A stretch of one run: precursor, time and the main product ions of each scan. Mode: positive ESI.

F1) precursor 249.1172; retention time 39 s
107.0500 (9), 115.0690 (5), 132.1015 (5), 135.0468 (5), 137.0114 (5), 139.0558 (7), 145.0100 (7), 161.0557 (5), 163.0302 (13), 179.0194 (5), 181.0392 (14), 183.0792 (6), 189.0434 (5), 196.0855 (6), 230.2419 (7), 233.0697 (6), 234.0666 (4), 249.1177 (100)

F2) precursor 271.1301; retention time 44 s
85.1015 (4), 95.0883 (7), 116.0672 (6), 117.0666 (6), 139.0478 (8), 145.0206 (6), 159.0685 (5), 160.0467 (6), 163.0254 (15), 174.9034 (6), 189.0466 (13), 190.0471 (6), 205.0894 (5), 207.0495 (9), 249.1199 (6), 251.0816 (25), 253.9472 (7), 271.1299 (100)

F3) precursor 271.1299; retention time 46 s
100.9925 (3), 139.0498 (5), 139.1105 (4), 161.0657 (4), 163.0270 (12), 167.0632 (6), 170.0693 (5), 174.0753 (7), 183.0824 (6), 198.0799 (4), 205.0895 (5), 207.0523 (7), 227.1019 (5), 249.1118 (4), 251.0823 (9), 269.0928 (4), 269.1832 (3), 271.1305 (100)

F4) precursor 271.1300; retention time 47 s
100.9895 (6), 137.0087 (4), 145.0190 (4), 161.0625 (6), 172.0975 (5), 176.8562 (6), 176.9467 (4), 181.0370 (4), 183.0737 (4), 207.0520 (12), 220.8937 (4), 224.0526 (4), 225.0624 (9), 233.0706 (8), 243.0675 (4), 251.0791 (7), 269.1335 (4), 271.1296 (100)

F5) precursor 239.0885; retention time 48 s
89.0636 (10), 150.9827 (7), 186.9356 (10), 198.9749 (9), 206.9492 (8), 214.9287 (8), 215.9224 (4), 223.0934 (3), 227.0794 (9), 228.9264 (9), 239.0885 (100)

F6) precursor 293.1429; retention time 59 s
84.9574 (10), 89.0566 (15), 100.9932 (9), 161.0815 (9), 163.0274 (17), 177.1085 (20), 181.0370 (28), 186.0845 (9), 194.9759 (11), 204.0459 (9), 215.9267 (12), 225.0612 (18), 227.1055 (11), 247.0270 (12), 253.0336 (9), 258.9632 (10), 271.1264 (9), 293.1433 (100)

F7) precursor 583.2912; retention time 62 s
135.1050 (1), 163.1039 (1), 190.9626 (2), 220.0137 (1), 327.1541 (1), 332.3563 (1), 355.1677 (1), 467.2513 (1), 475.7670 (1), 475.8391 (1), 525.2829 (21), 526.2913 (5), 527.8247 (1), 530.5341 (1), 532.7287 (1), 542.6561 (1), 580.7450 (1), 583.2945 (100)

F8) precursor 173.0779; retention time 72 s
85.9460 (21), 88.0115 (12), 90.9064 (22), 104.0064 (20), 129.0410 (14), 130.9618 (13), 131.9232 (12), 132.0068 (32), 134.0705 (18), 137.9116 (6), 145.0801 (29), 148.9766 (13), 149.9392 (17), 150.0098 (33), 154.0767 (17), 159.0819 (17), 168.9687 (20), 173.0768 (100)

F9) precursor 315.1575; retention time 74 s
80.0530 (21), 144.0753 (17), 160.9739 (16), 164.0330 (16), 166.0916 (48), 173.0848 (21), 174.1377 (19), 184.1114 (21), 189.0433 (23), 192.9575 (16), 205.0960 (20), 225.0640 (32), 239.9499 (17), 251.0806 (27), 289.0441 (17), 313.1998 (18), 313.2346 (39), 315.1575 (100)

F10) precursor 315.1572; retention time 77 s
89.0602 (10), 131.9507 (10), 145.0174 (9), 157.1501 (8), 161.0612 (13), 174.0762 (16), 177.1149 (19), 181.0401 (11), 196.0894 (8), 199.0516 (9), 207.0465 (14), 233.0642 (9), 255.1633 (11), 277.1057 (9), 289.1088 (10), 295.1018 (8), 313.2208 (9), 315.1544 (100)

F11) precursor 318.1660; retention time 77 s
89.0612 (17), 97.1004 (5), 124.0811 (4), 158.1360 (5), 177.1189 (4), 190.9497 (4), 244.8783 (5), 255.2352 (7), 266.9061 (5), 271.0458 (5), 272.9753 (4), 275.1097 (5), 286.9217 (4), 295.1373 (7), 296.0633 (5), 314.9257 (6), 316.1610 (6), 318.1633 (100)

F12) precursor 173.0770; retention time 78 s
112.9539 (60), 130.0222 (46), 131.9323 (44), 131.9990 (30), 136.0700 (100), 138.1300 (29), 139.1339 (43), 145.0749 (88), 149.9333 (43), 149.9556 (39), 155.1077 (34), 173.0786 (73)

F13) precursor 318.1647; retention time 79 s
87.0456 (4), 89.0581 (10), 132.0577 (4), 132.9584 (4), 133.0874 (4), 215.0330 (3), 248.9059 (3), 255.2527 (5), 266.9113 (3), 276.1032 (3), 288.9932 (3), 293.9045 (4), 304.0965 (4), 310.7367 (4), 315.1632 (4), 316.1585 (19), 316.6589 (7), 318.1650 (100)

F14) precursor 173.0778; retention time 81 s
90.9048 (34), 97.9915 (69), 102.9504 (23), 114.9471 (24), 122.0193 (52), 129.0601 (34), 130.9677 (20), 131.9280 (20), 138.0688 (45), 145.0788 (100), 145.8771 (15), 148.9823 (25), 150.0162 (26), 151.9373 (15), 154.0878 (39), 159.0797 (40), 168.0231 (20), 173.0799 (66)

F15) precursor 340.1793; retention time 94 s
84.9602 (5), 89.0583 (3), 213.9506 (4), 214.0112 (5), 237.0654 (4), 268.2125 (3), 288.8976 (3), 297.8769 (4), 307.6704 (4), 313.0620 (6), 328.1948 (3), 331.2099 (4), 332.2398 (3), 332.8118 (4), 333.7886 (3), 333.9146 (4), 338.1734 (4), 340.1786 (100)

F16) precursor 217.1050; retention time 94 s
90.9493 (8), 97.0624 (5), 99.0443 (7), 113.9658 (8), 123.0814 (11), 125.9578 (7), 173.1317 (9), 189.9462 (7), 199.0042 (10), 214.9314 (11), 217.1045 (100)

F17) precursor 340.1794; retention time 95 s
89.0557 (4), 97.1027 (3), 124.0803 (3), 133.0838 (8), 135.9369 (3), 171.1369 (3), 177.0763 (5), 177.1161 (4), 236.0700 (4), 250.9496 (4), 283.1488 (3), 285.8712 (3), 297.1603 (3), 307.8565 (4), 319.0866 (3), 330.8716 (4), 331.2152 (5), 340.1789 (100)

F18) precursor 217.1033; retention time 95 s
101.0591 (8), 129.9589 (7), 133.9243 (9), 140.0502 (6), 146.9626 (10), 151.9386 (18), 169.9429 (8), 174.1849 (8), 193.9461 (4), 217.1044 (100)

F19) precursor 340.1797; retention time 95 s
89.0589 (8), 98.9885 (7), 144.0786 (8), 146.0924 (9), 151.1144 (5), 177.0402 (6), 177.9812 (4), 199.0400 (5), 205.0003 (5), 210.0174 (7), 214.0750 (5), 222.1004 (6), 242.8401 (7), 273.9108 (7), 277.9037 (7), 336.1830 (8), 338.1782 (5), 340.1772 (100)

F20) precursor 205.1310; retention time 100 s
114.9709 (9), 131.9778 (9), 162.0936 (10), 172.0738 (13), 178.1220 (71), 180.9483 (16), 181.9341 (11), 202.9705 (5), 205.1286 (100)

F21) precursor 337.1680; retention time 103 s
89.0608 (25), 133.0866 (18), 139.0495 (11), 155.0992 (11), 161.0573 (19), 163.0278 (23), 174.0709 (16), 177.1097 (20), 205.0484 (12), 207.0514 (19), 215.0119 (13), 230.9366 (13), 233.0696 (13), 251.0777 (19), 253.0735 (16), 277.0963 (24), 321.1156 (11), 337.1678 (100)

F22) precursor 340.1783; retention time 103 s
80.0542 (3), 89.0580 (5), 102.0634 (2), 117.0931 (2), 123.0240 (2), 133.0837 (5), 134.0936 (2), 187.1034 (3), 188.1023 (3), 218.9990 (2), 221.8570 (2), 241.0723 (2), 255.0734 (3), 282.8926 (2), 315.3672 (2), 337.1925 (2), 338.1749 (2), 340.1788 (100)

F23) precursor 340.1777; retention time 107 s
89.0617 (4), 133.0861 (2), 159.1128 (2), 167.0915 (2), 183.0369 (2), 189.1063 (2), 191.0937 (2), 211.9782 (2), 215.0992 (2), 220.1025 (2), 233.0266 (2), 237.0703 (2), 239.9025 (2), 264.1676 (2), 269.0267 (2), 299.1660 (2), 337.6737 (2), 340.1780 (100)

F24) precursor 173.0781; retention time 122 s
84.9581 (17), 90.9036 (22), 90.9477 (13), 122.0186 (50), 125.9868 (16), 140.9133 (10), 143.9978 (11), 148.9723 (20), 149.9389 (36), 150.0146 (28), 151.0025 (16), 153.9544 (21), 155.9758 (30), 162.0138 (22), 166.9860 (17), 173.0797 (100)

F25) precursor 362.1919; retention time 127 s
89.0583 (8), 102.0926 (3), 103.0369 (4), 109.1022 (4), 126.0414 (3), 130.0925 (4), 144.9967 (4), 152.0597 (4), 229.0538 (4), 239.1420 (4), 252.0835 (3), 255.2377 (4), 296.1104 (4), 296.8860 (3), 303.1338 (3), 315.6661 (4), 359.6827 (3), 362.1921 (100)

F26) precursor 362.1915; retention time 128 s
89.0594 (9), 107.0837 (2), 124.0808 (5), 133.0842 (5), 139.9816 (2), 144.0765 (3), 160.1539 (2), 210.1118 (2), 264.9196 (2), 283.1682 (3), 307.1342 (2), 333.2493 (2), 339.2100 (2), 340.9850 (2), 345.1429 (2), 359.6817 (3), 360.1839 (2), 362.1911 (100)

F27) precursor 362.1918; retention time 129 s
89.0607 (13), 120.0824 (2), 133.0857 (9), 144.0745 (2), 155.1046 (2), 161.0680 (1), 166.0934 (5), 167.0477 (1), 173.0837 (3), 177.1070 (4), 189.0394 (2), 210.1163 (2), 250.1160 (2), 284.2310 (2), 318.0862 (2), 343.2377 (2), 359.6875 (6), 362.1902 (100)

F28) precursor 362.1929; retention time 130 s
89.0590 (9), 100.0516 (1), 102.0647 (1), 103.0416 (1), 107.0723 (1), 124.0776 (1), 133.0867 (4), 142.0860 (1), 166.0880 (1), 177.1119 (2), 178.1144 (1), 222.1215 (1), 283.1730 (1), 287.1515 (1), 359.6836 (3), 360.1852 (3), 360.6840 (2), 362.1928 (100)

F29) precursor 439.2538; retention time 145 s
87.0427 (8), 89.0596 (100), 90.0625 (5), 131.0733 (6), 133.0857 (82), 134.0890 (12), 144.0776 (20), 144.1579 (5), 155.1022 (19), 166.0881 (35), 175.0960 (6), 177.1098 (37), 188.1025 (9), 210.1185 (7), 221.1388 (13), 232.1320 (6), 265.1631 (7), 283.1743 (7)

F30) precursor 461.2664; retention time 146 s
87.0458 (6), 89.0588 (100), 102.0690 (6), 124.0789 (8), 131.0733 (5), 133.0853 (67), 134.0877 (7), 144.0751 (53), 155.1011 (7), 166.0905 (32), 175.0971 (7), 177.1090 (56), 188.1052 (10), 210.1161 (9), 221.1420 (23), 283.1713 (10), 458.2387 (6), 458.7307 (12)

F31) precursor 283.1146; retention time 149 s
99.0815 (13), 127.0739 (15), 143.1075 (12), 149.0352 (12), 159.0819 (11), 177.0480 (17), 184.1266 (20), 191.1099 (14), 194.9228 (18), 199.0953 (15), 209.0704 (11), 213.1625 (12), 222.0815 (13), 223.1948 (12), 271.9196 (12), 281.1419 (12), 281.2070 (11), 283.1160 (100)

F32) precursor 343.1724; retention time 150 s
95.0487 (3), 130.9817 (4), 164.0743 (5), 177.1076 (3), 186.0999 (4), 188.9769 (4), 193.0171 (5), 198.0886 (3), 239.1335 (4), 251.0890 (5), 261.0421 (5), 264.1689 (4), 279.0596 (4), 297.0447 (4), 323.6646 (4), 341.1553 (12), 341.2025 (4), 343.1714 (100)

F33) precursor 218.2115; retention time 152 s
119.0826 (8), 156.1606 (11), 162.9673 (8), 172.0778 (20), 210.0456 (18), 215.1140 (15), 218.2133 (100)

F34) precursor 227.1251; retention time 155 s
112.9710 (8), 117.9792 (15), 118.9471 (12), 140.1177 (5), 143.9624 (8), 146.0644 (8), 146.9642 (10), 163.9390 (13), 192.8973 (8), 198.0823 (11), 202.9750 (13), 227.1264 (100)

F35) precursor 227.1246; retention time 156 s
95.0868 (20), 113.9604 (9), 114.9686 (11), 144.9952 (17), 147.0009 (5), 156.9702 (14), 162.9668 (7), 167.1413 (9), 176.9995 (20), 179.2191 (8), 180.0972 (15), 181.9501 (9), 203.9273 (13), 204.9670 (13), 227.1229 (100)

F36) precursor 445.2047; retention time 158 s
84.0808 (2), 86.0050 (3), 87.0426 (2), 89.0579 (9), 99.0799 (4), 103.0417 (3), 133.0890 (3), 165.0863 (3), 201.1258 (3), 215.1255 (3), 256.0130 (2), 275.1065 (7), 319.0960 (2), 367.1815 (3), 385.1373 (5), 387.2043 (3), 443.2267 (3), 445.2047 (100)

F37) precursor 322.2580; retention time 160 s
102.0906 (7), 108.0850 (7), 118.0882 (10), 122.1043 (7), 132.1028 (19), 145.9674 (7), 151.1104 (6), 168.1032 (12), 186.1823 (17), 209.0822 (8), 221.1079 (6), 230.2151 (64), 236.0530 (7), 269.0681 (7), 277.0038 (8), 302.7149 (7), 313.6612 (7), 322.2571 (100)

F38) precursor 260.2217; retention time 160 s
79.0527 (3), 87.0440 (28), 88.0776 (15), 106.0823 (8), 121.0992 (7), 147.9253 (10), 175.1916 (7), 193.1346 (11), 200.2018 (34), 260.2213 (100)

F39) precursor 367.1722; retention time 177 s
91.0519 (27), 99.0790 (27), 111.0790 (20), 143.0651 (31), 147.1194 (19), 203.1016 (18), 205.1072 (21), 229.1920 (19), 247.1266 (48), 259.0910 (21), 263.0867 (18), 295.1677 (26), 307.1060 (40), 307.1584 (30), 309.1685 (25), 365.1529 (18), 365.2749 (18), 367.1752 (100)

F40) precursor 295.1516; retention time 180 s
83.0106 (6), 83.0842 (9), 93.0647 (14), 99.0813 (10), 109.0991 (20), 135.1138 (6), 150.0881 (6), 177.0993 (8), 177.1269 (34), 178.1210 (15), 181.9804 (10), 187.1106 (10), 233.0968 (6), 235.1273 (20), 235.1625 (8), 239.0334 (9), 293.1379 (7), 295.1534 (100)

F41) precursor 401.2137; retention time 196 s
171.1378 (2), 177.1279 (1), 231.0802 (1), 275.1096 (3), 276.1089 (1), 343.2062 (1), 363.3031 (1), 399.3444 (3), 401.2142 (100)

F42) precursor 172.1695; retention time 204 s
89.0705 (14), 109.0958 (4), 125.1333 (14), 172.1674 (100)

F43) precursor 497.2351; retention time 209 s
95.0841 (3), 105.0671 (4), 119.0833 (12), 131.0862 (3), 133.1019 (11), 143.0817 (4), 145.1029 (3), 147.1179 (4), 171.1396 (8), 175.1470 (15), 176.1547 (3), 377.1944 (4), 435.2305 (10), 437.2145 (24), 438.2210 (4), 495.1299 (3), 495.2575 (58), 497.2389 (100)

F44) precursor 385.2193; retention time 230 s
92.0594 (1), 95.0840 (1), 98.9818 (1), 128.1558 (1), 136.1232 (1), 187.0546 (1), 210.0711 (1), 233.1145 (1), 242.0853 (1), 253.1097 (1), 263.2404 (1), 301.8213 (1), 310.1932 (1), 327.2126 (1), 342.2104 (1), 343.2195 (1), 360.2277 (2), 385.2194 (100)

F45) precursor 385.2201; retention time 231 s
81.0737 (3), 99.0414 (1), 107.0476 (1), 121.0994 (2), 166.0333 (1), 203.1809 (2), 204.0954 (1), 204.9923 (1), 205.1567 (1), 231.0828 (3), 245.1927 (1), 253.1115 (1), 259.2053 (1), 295.0590 (1), 327.2162 (1), 360.2229 (3), 361.2261 (2), 385.2198 (100)

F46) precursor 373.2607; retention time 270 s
81.0740 (4), 87.0444 (3), 95.0856 (3), 97.0611 (3), 109.0993 (3), 123.0432 (3), 129.0518 (3), 137.1349 (5), 147.0678 (3), 158.1166 (3), 183.1710 (3), 227.2013 (100), 228.2064 (15), 239.2468 (3), 313.1891 (3), 319.2118 (3), 371.2406 (7), 373.2660 (27)

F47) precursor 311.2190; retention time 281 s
81.0693 (13), 125.0727 (8), 127.1095 (10), 132.1002 (6), 159.1130 (7), 165.0909 (5), 185.1131 (5), 205.0861 (6), 206.9800 (7), 227.1974 (5), 251.0826 (7), 253.2186 (5), 273.1460 (8), 284.2861 (6), 293.2426 (6), 309.2194 (8), 309.2836 (5), 311.2155 (100)

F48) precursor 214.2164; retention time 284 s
153.1285 (8), 214.2167 (100)

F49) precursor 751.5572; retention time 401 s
171.1374 (86), 172.1400 (6), 199.1690 (100), 200.1727 (15), 227.1999 (100), 228.2034 (14), 255.2312 (78), 256.2350 (13), 339.3280 (3)

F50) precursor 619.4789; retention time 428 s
171.1378 (87), 172.1412 (6), 199.1691 (22), 200.1736 (3), 227.2000 (20), 228.2016 (5), 255.2318 (100), 256.2354 (14)

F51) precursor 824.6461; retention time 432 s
119.0848 (1), 143.0854 (1), 147.1182 (1), 156.0945 (1), 171.1373 (1), 199.1676 (3), 200.1756 (1), 227.2006 (36), 228.2061 (6), 255.2285 (4), 264.2735 (1), 283.2599 (3), 284.2633 (1), 420.3217 (1), 820.5459 (1), 821.5628 (3), 822.5583 (1), 824.6488 (100)

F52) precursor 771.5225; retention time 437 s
99.0797 (1), 135.1174 (1), 200.1682 (1), 227.1998 (5), 228.2039 (4), 233.1741 (1), 381.2659 (1), 413.2447 (2), 414.2574 (1), 517.3030 (1), 545.3157 (1), 545.3467 (1), 573.3508 (1), 628.4570 (1), 767.5734 (3), 768.5655 (5), 769.5623 (1), 771.5244 (100)

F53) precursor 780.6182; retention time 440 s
117.0910 (1), 171.1297 (1), 199.1703 (4), 227.1994 (30), 228.2015 (5), 229.2081 (1), 255.2318 (2), 256.2299 (1), 283.2628 (1), 304.2112 (1), 311.2992 (3), 312.2992 (1), 331.2379 (1), 367.3552 (3), 720.5709 (1), 776.5222 (1), 777.5225 (2), 780.6203 (100)

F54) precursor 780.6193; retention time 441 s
117.0922 (3), 147.1188 (2), 157.1308 (2), 177.1615 (2), 184.0718 (3), 199.1691 (5), 227.1989 (33), 228.2041 (8), 255.2340 (7), 283.2578 (2), 311.2899 (8), 367.3617 (8), 368.3592 (3), 418.2510 (2), 693.9974 (3), 778.5102 (4), 778.6006 (2), 780.6200 (100)

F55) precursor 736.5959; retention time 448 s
115.1120 (1), 117.0910 (2), 143.1033 (1), 171.1390 (1), 173.1282 (1), 175.1320 (1), 199.1656 (2), 227.1997 (34), 228.2029 (6), 233.1741 (2), 255.2258 (2), 283.2647 (1), 311.2923 (1), 312.3010 (2), 367.3564 (1), 733.4955 (2), 734.5301 (1), 736.5935 (100)

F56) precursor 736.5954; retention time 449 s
115.0707 (1), 115.1099 (1), 117.0907 (2), 133.0818 (1), 143.1080 (3), 175.1313 (3), 199.1683 (4), 226.7997 (1), 227.2003 (30), 228.2047 (4), 255.2351 (3), 256.2335 (1), 283.2631 (2), 311.2938 (4), 499.4309 (1), 733.4946 (2), 734.4980 (2), 736.5950 (100)

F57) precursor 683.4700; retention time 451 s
81.0711 (1), 223.1427 (2), 227.1991 (9), 228.2047 (2), 255.2317 (2), 275.1088 (4), 280.1377 (1), 311.2956 (3), 355.2665 (2), 369.2255 (2), 392.2580 (2), 413.2516 (2), 457.2770 (30), 458.2805 (4), 485.3063 (2), 486.3073 (2), 681.5005 (2), 683.4697 (100)

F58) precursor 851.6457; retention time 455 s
199.1688 (8), 227.2002 (98), 228.2036 (14), 255.2316 (100), 256.2348 (15), 283.2624 (7)

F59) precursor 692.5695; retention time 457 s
145.0975 (1), 161.1288 (1), 227.1998 (31), 228.2031 (8), 248.1350 (1), 255.2300 (3), 306.1774 (1), 309.2797 (1), 311.2906 (5), 312.2942 (1), 361.2715 (1), 414.2975 (2), 415.3010 (1), 552.5119 (2), 647.5096 (1), 689.4663 (2), 690.6474 (1), 692.5674 (100)

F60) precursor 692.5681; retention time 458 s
102.0472 (1), 143.1053 (2), 199.1719 (4), 215.1772 (1), 227.2005 (36), 228.2084 (4), 255.2359 (4), 256.2380 (1), 283.2652 (1), 311.2953 (5), 312.2995 (1), 362.7931 (1), 414.3004 (3), 552.5084 (1), 553.5226 (2), 689.4828 (3), 689.9799 (1), 692.5662 (100)

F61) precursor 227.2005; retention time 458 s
97.1007 (11), 211.1617 (11), 227.1982 (100)

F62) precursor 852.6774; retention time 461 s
89.0580 (1), 98.9843 (1), 127.1463 (1), 133.0835 (1), 149.0222 (2), 171.1373 (13), 172.1443 (1), 199.1698 (2), 227.1999 (23), 228.2013 (3), 255.2323 (26), 256.2356 (3), 283.2707 (1), 309.2828 (1), 311.2937 (16), 312.3015 (3), 807.9928 (1), 852.6768 (100)

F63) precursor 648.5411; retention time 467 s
96.0875 (4), 97.1018 (4), 143.1062 (8), 163.1146 (3), 165.1523 (3), 199.1670 (9), 227.1997 (76), 228.1999 (7), 247.2487 (5), 265.2549 (9), 281.0410 (3), 311.2955 (20), 333.1202 (3), 348.6561 (3), 394.3745 (4), 645.4362 (5), 645.9351 (4), 648.5391 (100)

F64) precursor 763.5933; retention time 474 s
109.1009 (5), 133.0883 (3), 171.1379 (96), 172.1407 (12), 173.1459 (4), 175.1353 (2), 199.1686 (38), 200.1688 (3), 227.2008 (49), 228.2031 (25), 243.1933 (3), 255.2321 (52), 256.2344 (10), 283.2621 (48), 284.2675 (13), 311.2938 (100), 312.2962 (12), 761.5082 (3)

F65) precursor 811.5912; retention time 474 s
199.1692 (7), 200.1726 (3), 309.2772 (5), 310.2801 (4), 311.2922 (2), 807.6332 (3), 808.6499 (9), 809.6495 (75), 811.5929 (100)

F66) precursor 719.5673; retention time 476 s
227.2004 (94), 228.2045 (15), 255.2318 (100), 256.2355 (18)

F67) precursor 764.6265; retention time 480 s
87.0450 (1), 115.0753 (1), 127.0133 (1), 199.1706 (6), 227.2000 (13), 228.2032 (3), 255.2303 (11), 256.2392 (2), 283.2601 (2), 284.2641 (1), 309.2763 (1), 311.2979 (1), 387.3115 (1), 761.5109 (1), 762.3995 (1), 762.5358 (1), 762.6052 (2), 764.6235 (100)

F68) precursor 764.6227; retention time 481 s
95.0833 (5), 119.0861 (3), 121.0995 (3), 177.1689 (3), 199.1701 (57), 200.1710 (3), 227.1996 (18), 243.2046 (3), 255.2266 (13), 273.2683 (3), 283.2614 (14), 309.2791 (29), 310.2810 (7), 311.2941 (4), 761.4880 (3), 761.5365 (4), 762.6121 (19), 764.6266 (100)

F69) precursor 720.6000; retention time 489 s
109.1024 (1), 154.8546 (2), 163.1436 (1), 165.0922 (1), 199.1700 (2), 227.2008 (16), 228.1604 (1), 228.2012 (3), 255.2301 (16), 256.2305 (2), 257.2387 (1), 283.2607 (2), 288.1272 (1), 309.2794 (1), 345.1849 (1), 395.3818 (1), 577.4404 (1), 720.5996 (100)

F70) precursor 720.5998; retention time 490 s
184.0742 (4), 199.1669 (17), 227.2026 (28), 255.2331 (19), 256.2337 (6), 283.2662 (6), 308.2931 (3), 309.2823 (12), 310.2908 (4), 311.3014 (4), 312.2690 (3), 313.2772 (3), 345.1790 (3), 395.3846 (9), 396.3934 (3), 405.3898 (3), 718.5636 (3), 720.6004 (100)

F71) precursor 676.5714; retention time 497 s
81.0681 (4), 133.0936 (3), 186.0758 (2), 187.1504 (2), 199.1689 (4), 215.1649 (2), 227.1980 (13), 228.1814 (2), 255.2318 (22), 294.2739 (2), 309.2831 (4), 311.2937 (6), 359.1435 (2), 373.2643 (3), 395.3908 (5), 454.4341 (2), 673.5087 (2), 676.5721 (100)

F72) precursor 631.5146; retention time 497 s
199.1693 (3), 227.2001 (100), 228.2040 (13), 255.2314 (100), 256.2343 (15), 283.2637 (4)

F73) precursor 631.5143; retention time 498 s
199.1693 (7), 227.2002 (100), 228.2040 (11), 255.2316 (99), 256.2355 (15), 283.2630 (8)

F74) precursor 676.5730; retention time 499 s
81.0729 (3), 89.0570 (3), 164.1536 (3), 171.1416 (4), 175.1307 (2), 199.1659 (3), 225.1002 (3), 227.2002 (19), 228.2003 (3), 245.2262 (2), 255.2295 (24), 256.2329 (6), 283.2639 (2), 311.2939 (9), 395.3831 (2), 438.2321 (2), 613.4258 (3), 676.5736 (100)

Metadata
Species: Homo sapiens
Acquired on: maXis
Preparation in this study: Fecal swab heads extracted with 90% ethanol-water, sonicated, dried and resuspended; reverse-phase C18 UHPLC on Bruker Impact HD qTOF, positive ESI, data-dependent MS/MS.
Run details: extract: 90% ethanol-water; material: feces (swab extract)
Study: AMG Veg 500 09222016
Tags: fecal, American Gut, plant eaters
